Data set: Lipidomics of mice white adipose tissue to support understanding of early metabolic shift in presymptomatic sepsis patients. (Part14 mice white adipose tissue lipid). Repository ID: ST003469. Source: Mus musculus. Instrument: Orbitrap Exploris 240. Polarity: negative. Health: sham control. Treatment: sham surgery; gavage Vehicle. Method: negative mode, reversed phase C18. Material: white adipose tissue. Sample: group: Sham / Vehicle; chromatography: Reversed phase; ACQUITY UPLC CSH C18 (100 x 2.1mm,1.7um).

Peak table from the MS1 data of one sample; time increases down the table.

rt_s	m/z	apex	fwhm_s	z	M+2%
342	493.242	3.1e5	46	-	-
342	786.529	2.5e5	6	1	-
342	833.518	2.3e5	7	1	-
343	760.492	5.6e5	6	1	15
343	789.144	9.0e5	5	1	64
343	892.531	1.6e5	8	1	-
344	857.131	4.2e5	7	1	54
345	806.533	5.3e5	8	1	-
345	779.115	3.0e5	5	1	71
345	863.163	9.5e5	6	1	67
345	848.040	9.1e5	6	1	89
345	829.115	7.2e5	6	1	46
345	817.158	5.9e5	5	1	58
345	838.011	4.7e5	6	1	109
345	858.069	4.6e5	6	1	48
345	878.032	3.2e5	6	1	77
345	747.118	2.8e5	3	1	23
345	842.006	2.5e5	6	1	22
345	727.107	2.4e5	5	1	62
345	655.067	2.0e5	5	1	50
345	962.080	1.7e5	6	1	90
346	952.051	3.2e5	6	1	101
346	752.544	2.0e5	8	1	-
346	932.150	2.0e5	4	-	-
347	229.921	3.5e5	68	-	-
348	624.220	1.6e5	7	1	93
349	680.466	1.1e6	7	1	11
349	956.151	8.5e5	6	1	69
349	929.132	7.1e5	7	1	106
349	849.111	3.7e5	7	-	-
349	850.112	3.3e5	5	1	44
349	876.147	2.8e5	8	1	40
349	730.480	1.9e5	8	1	-
350	1028.049	1.1e6	7	1	102
350	1038.077	9.5e5	7	1	70
350	733.550	4.5e5	6	1	9
350	1020.018	3.4e5	6	1	61
350	1018.020	2.6e5	6	1	-
350	636.256	2.3e5	7	1	90
350	586.205	2.1e5	5	1	80
